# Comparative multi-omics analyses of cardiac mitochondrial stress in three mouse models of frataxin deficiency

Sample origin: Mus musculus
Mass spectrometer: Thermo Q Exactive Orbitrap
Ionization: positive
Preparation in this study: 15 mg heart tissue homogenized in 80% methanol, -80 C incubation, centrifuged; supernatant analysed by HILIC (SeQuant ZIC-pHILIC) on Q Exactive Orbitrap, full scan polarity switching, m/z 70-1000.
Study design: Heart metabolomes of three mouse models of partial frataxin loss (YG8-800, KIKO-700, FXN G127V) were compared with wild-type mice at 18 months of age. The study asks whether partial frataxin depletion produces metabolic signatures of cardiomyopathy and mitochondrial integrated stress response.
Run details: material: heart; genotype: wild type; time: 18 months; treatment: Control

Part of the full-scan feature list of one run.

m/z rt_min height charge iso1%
133.080 12.85 5.3e6 1 7
204.123 12.85 4.9e6 1 10
160.133 12.85 4.2e6 1 8
229.154 12.85 2.9e6 1 10
83.060 12.85 2.4e6 - -
130.050 12.85 2.0e6 - -
133.074 12.85 1.3e6 - -
130.159 12.85 1.1e6 1 9
104.107 12.85 9.5e5 - -
258.110 12.85 5.6e5 - -
167.048 12.85 4.8e5 - -
171.149 12.87 9.3e5 - -
243.026 12.91 1.7e6 1 7
283.018 12.91 1.2e6 1 7
261.037 12.93 2.1e6 1 7
83.060 12.97 2.1e6 - -
171.149 13.08 8.4e5 - -
123.055 13.19 2.7e6 - -
171.149 13.19 8.7e5 - -
171.113 13.28 1.1e6 - -
255.097 13.28 5.2e5 1 12
364.065 13.38 1.3e6 1 11
83.060 13.40 2.6e6 - -
212.095 13.42 2.0e7 1 7
225.016 13.42 8.9e5 1 8
127.039 13.42 7.1e5 1 6
194.084 13.42 7.0e5 - -
278.063 13.44 1.8e6 1 6
261.037 13.44 1.6e6 1 6
243.026 13.44 9.7e5 1 5
206.077 13.44 4.9e5 1 7
768.032 13.44 4.9e5 1 20
508.003 13.46 2.4e7 1 12
570.998 13.46 1.6e6 1 26
525.029 13.46 1.2e6 1 11
529.971 13.46 7.5e5 1 25
165.051 13.48 9.2e5 1 4
81.045 13.48 6.5e5 - -
189.160 13.50 5.4e6 1 10
247.093 13.50 3.4e6 1 11
389.095 13.50 6.6e5 1 11
357.249 13.52 3.3e6 1 18
179.128 13.59 1.6e6 2 18
171.149 13.59 9.2e5 - -
529.986 13.63 7.0e5 1 11
744.082 13.63 6.8e5 1 25
132.077 13.65 3.8e6 - -
422.035 13.65 6.2e5 1 11
136.062 13.71 8.1e6 1 6
132.077 13.78 4.5e6 - -
83.060 13.88 1.8e6 - -
191.139 13.91 3.4e6 1 8
613.159 13.93 5.8e6 1 24
83.060 13.93 1.9e6 - -
635.141 13.93 6.4e5 1 23
171.113 13.97 1.1e6 - -
171.149 14.26 8.4e5 - -
189.134 14.26 7.2e5 1 7
133.097 14.26 5.3e5 1 5
161.128 14.30 2.6e6 - -
161.128 14.37 3.1e6 1 7
171.113 14.37 9.4e5 - -
171.113 14.55 1.0e6 - -
390.022 14.57 5.7e5 1 9
368.041 14.61 2.6e6 1 9
123.055 14.66 2.2e6 - -
444.031 14.68 5.2e5 1 11
171.113 14.77 1.0e6 - -
246.181 14.86 8.5e6 1 12
123.055 14.88 2.3e6 - -
147.076 14.99 5.0e5 - -
171.113 15.03 1.0e6 - -
171.113 15.18 9.5e5 - -
136.062 15.21 2.6e6 - -
132.077 15.25 1.9e6 - -
148.116 15.36 2.1e6 1 2
147.113 15.38 3.0e7 1 0
130.086 15.38 6.7e6 1 6
358.200 15.38 1.5e6 1 13
128.071 15.38 4.7e5 1 6
175.119 15.49 4.5e6 - -
171.113 15.49 8.8e5 - -
132.077 15.58 3.3e6 - -
147.076 15.58 7.4e5 1 5
136.062 15.65 2.1e6 - -
171.113 15.67 9.2e5 - -
127.098 15.80 7.6e5 - -
197.101 15.82 6.5e5 1 6
175.119 15.84 3.7e7 1 7
171.149 15.84 8.9e5 - -
112.087 15.84 7.1e5 1 6
176.116 15.84 5.4e5 1 6
158.092 15.84 5.2e5 1 6
118.086 15.86 2.3e6 - -
132.077 15.86 1.6e6 - -
130.097 15.86 1.1e6 1 5
127.098 15.86 1.1e6 1 5
171.113 15.86 9.8e5 - -
123.055 16.02 2.2e6 - -
136.062 16.13 1.8e6 - -
171.113 16.34 8.8e5 - -
171.149 16.42 8.0e5 - -
132.077 16.60 2.2e7 1 4
171.149 16.85 8.6e5 - -
132.077 17.03 2.2e6 1 4
171.149 17.12 8.4e5 - -
128.953 17.48 8.5e5 - -
171.149 17.48 8.4e5 - -
171.149 17.68 8.6e5 - -
227.060 17.68 5.0e5 - -
132.077 17.77 1.7e6 1 4
186.034 17.97 5.5e5 - -
136.062 18.07 1.8e6 - -
247.093 18.09 1.1e6 1 10
124.087 18.13 9.9e5 1 6
144.982 18.50 9.1e5 1 4
162.034 18.55 6.2e5 1 4
186.034 18.57 1.4e6 1 6
171.149 18.57 6.5e5 - -
163.133 18.59 6.9e5 - -
197.001 18.68 1.7e6 1 4
199.001 18.79 2.4e6 1 6
155.974 18.79 1.7e6 1 4
123.055 18.79 1.1e6 - -
165.051 18.79 9.8e5 - -
140.002 18.79 8.3e5 - -
154.977 18.79 6.5e5 - -
196.004 18.79 5.8e5 - -
181.028 18.79 5.5e5 - -
124.087 18.91 1.1e7 1 7
132.077 18.91 1.8e6 1 4
123.079 18.91 1.0e6 1 8
102.055 18.91 7.9e5 - -
85.076 18.91 5.4e5 - -
126.022 18.91 4.8e5 - -
136.062 19.06 8.8e6 1 5
117.066 19.06 2.7e6 1 4
113.071 19.06 2.4e6 1 5
114.066 19.06 2.2e6 - -
98.071 19.06 2.0e6 - -
140.082 19.06 1.7e6 1 7
101.071 19.06 1.6e6 1 4
156.077 19.06 1.4e6 1 7
126.066 19.06 1.3e6 - -
137.082 19.06 1.0e6 1 7
103.050 19.06 1.0e6 - -
99.055 19.06 1.0e6 - -
102.066 19.06 9.9e5 - -
142.061 19.06 9.7e5 - -
144.077 19.06 9.4e5 - -
129.066 19.06 9.2e5 - -
133.061 19.06 8.6e5 - -
130.061 19.06 8.5e5 - -
87.055 19.06 8.3e5 - -
83.060 19.06 8.1e5 - -
128.082 19.06 8.1e5 1 7
75.055 19.06 7.9e5 - -
131.081 19.06 7.7e5 - -
122.071 19.06 7.7e5 - -
152.082 19.06 7.0e5 - -
153.077 19.06 6.8e5 - -
141.066 19.06 6.6e5 - -
141.077 19.06 6.6e5 - -
170.092 19.06 6.3e5 - -
147.076 19.06 6.2e5 - -
116.082 19.06 6.0e5 - -
130.050 19.06 5.9e5 - -
115.050 19.06 5.9e5 - -
125.071 19.06 5.7e5 - -
114.055 19.06 5.7e5 - -
100.050 19.06 5.5e5 - -
143.081 19.06 5.4e5 - -
111.055 19.06 5.2e5 - -
145.061 19.06 5.2e5 - -
127.050 19.06 5.1e5 - -
168.077 19.06 5.1e5 - -
172.071 19.06 5.1e5 - -
114.091 19.17 2.0e6 1 7
158.154 19.17 1.2e6 - -
371.315 19.17 9.7e5 1 25
74.060 19.17 8.8e5 - -
73.076 19.17 6.7e5 - -
112.087 19.17 6.4e5 - -
155.093 19.17 6.0e5 - -
186.034 19.19 2.5e6 1 6
212.095 19.19 1.5e6 - -
162.034 19.19 1.0e6 - -
